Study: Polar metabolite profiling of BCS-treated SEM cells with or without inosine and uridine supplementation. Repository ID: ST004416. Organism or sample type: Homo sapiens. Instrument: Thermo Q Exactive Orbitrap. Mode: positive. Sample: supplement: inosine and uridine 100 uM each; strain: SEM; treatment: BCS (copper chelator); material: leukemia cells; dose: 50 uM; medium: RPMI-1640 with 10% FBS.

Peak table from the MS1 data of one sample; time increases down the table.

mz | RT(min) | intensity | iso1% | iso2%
297.134 | 7.83 | 1.2e5 | - | -
154.100 | 7.85 | 4.5e5 | - | -
234.061 | 7.85 | 3.6e5 | - | -
412.389 | 7.85 | 2.1e5 | - | -
132.027 | 7.85 | 2.0e5 | - | -
192.040 | 7.85 | 1.4e5 | - | -
718.573 | 7.85 | 1.4e5 | - | -
283.078 | 7.85 | 1.1e5 | - | -
444.379 | 7.87 | 5.2e5 | - | -
228.111 | 7.87 | 3.4e5 | - | -
73.790 | 7.87 | 1.6e5 | - | -
353.324 | 7.87 | 1.2e5 | - | -
577.413 | 7.87 | 1.1e5 | - | -
155.107 | 7.87 | 8.5e4 | - | -
396.394 | 7.87 | 7.8e4 | - | -
248.035 | 7.88 | 5.6e5 | - | -
146.165 | 7.88 | 3.8e5 | - | -
532.384 | 7.88 | 1.9e5 | - | -
401.069 | 7.88 | 1.2e5 | - | -
71.939 | 7.88 | 1.1e5 | - | -
146.092 | 7.90 | 8.0e5 | - | -
419.081 | 7.90 | 5.9e5 | 20 | -
339.107 | 7.90 | 2.4e5 | - | -
415.008 | 7.90 | 2.1e5 | - | -
141.999 | 7.90 | 2.0e5 | - | -
150.027 | 7.90 | 1.9e5 | - | -
462.092 | 7.90 | 1.5e5 | - | -
358.367 | 7.90 | 1.2e5 | - | -
283.175 | 7.90 | 1.0e5 | - | -
175.148 | 7.90 | 1.0e5 | - | -
463.088 | 7.92 | 4.7e5 | - | -
686.096 | 7.92 | 3.2e5 | 29 | -
132.102 | 7.92 | 2.6e5 | - | -
462.361 | 7.92 | 2.1e5 | - | -
410.373 | 7.92 | 1.6e5 | - | -
281.139 | 7.92 | 1.4e5 | - | -
199.144 | 7.92 | 1.1e5 | - | -
350.326 | 7.92 | 1.0e5 | - | -
149.060 | 7.92 | 1.0e5 | - | -
138.091 | 7.92 | 9.2e4 | - | -
130.088 | 7.94 | 4.0e5 | - | -
123.040 | 7.94 | 1.6e5 | - | -
230.175 | 7.94 | 9.0e4 | - | -
270.102 | 7.96 | 2.3e5 | - | -
316.126 | 7.96 | 1.6e5 | - | -
428.036 | 7.96 | 1.4e5 | - | -
174.128 | 7.96 | 1.3e5 | - | -
229.118 | 7.96 | 1.2e5 | - | -
461.358 | 7.98 | 6.5e5 | - | -
73.790 | 7.98 | 3.0e5 | - | -
542.069 | 7.98 | 2.6e5 | - | -
298.039 | 7.98 | 2.1e5 | - | -
482.405 | 7.98 | 1.7e5 | - | -
295.211 | 7.98 | 1.1e5 | - | -
213.123 | 7.98 | 1.1e5 | - | -
377.166 | 8.00 | 1.7e5 | - | -
187.126 | 8.00 | 1.6e5 | - | -
152.033 | 8.00 | 1.5e5 | - | -
400.305 | 8.00 | 1.5e5 | - | -
293.145 | 8.00 | 1.2e5 | - | -
225.039 | 8.00 | 1.2e5 | - | -
134.117 | 8.00 | 1.1e5 | - | -
123.055 | 8.02 | 7.8e5 | - | -
147.068 | 8.02 | 7.5e5 | - | -
125.090 | 8.02 | 2.2e5 | - | -
178.159 | 8.02 | 2.1e5 | - | -
91.054 | 8.02 | 1.9e5 | - | -
169.986 | 8.02 | 1.8e5 | - | -
202.180 | 8.02 | 1.3e5 | - | -
71.939 | 8.02 | 1.2e5 | - | -
147.122 | 8.04 | 8.2e5 | - | -
136.112 | 8.04 | 2.9e5 | - | -
427.099 | 8.04 | 2.1e5 | - | -
75.031 | 8.04 | 1.9e5 | - | -
256.175 | 8.04 | 1.7e5 | - | -
263.002 | 8.04 | 1.6e5 | - | -
281.061 | 8.06 | 2.9e5 | - | -
392.062 | 8.06 | 1.7e5 | - | -
93.021 | 8.06 | 1.4e5 | - | -
139.081 | 8.06 | 1.3e5 | - | -
279.090 | 8.06 | 7.6e4 | - | -
154.087 | 8.08 | 5.6e5 | - | -
361.182 | 8.08 | 4.5e5 | - | -
507.126 | 8.08 | 4.2e5 | - | -
127.020 | 8.08 | 3.6e5 | - | -
470.076 | 8.08 | 2.6e5 | - | -
409.089 | 8.08 | 2.2e5 | - | -
190.050 | 8.08 | 1.9e5 | - | -
159.113 | 8.08 | 1.9e5 | - | -
848.131 | 8.08 | 1.7e5 | - | -
525.043 | 8.08 | 1.6e5 | - | -
562.104 | 8.08 | 1.5e5 | - | -
420.318 | 8.08 | 1.4e5 | - | -
213.160 | 8.08 | 1.4e5 | - | -
521.994 | 8.08 | 1.2e5 | - | -
92.016 | 8.10 | 5.5e5 | - | -
365.071 | 8.10 | 5.1e5 | - | -
376.051 | 8.10 | 3.4e5 | - | -
438.095 | 8.10 | 2.8e5 | - | -
202.071 | 8.10 | 2.2e5 | - | -
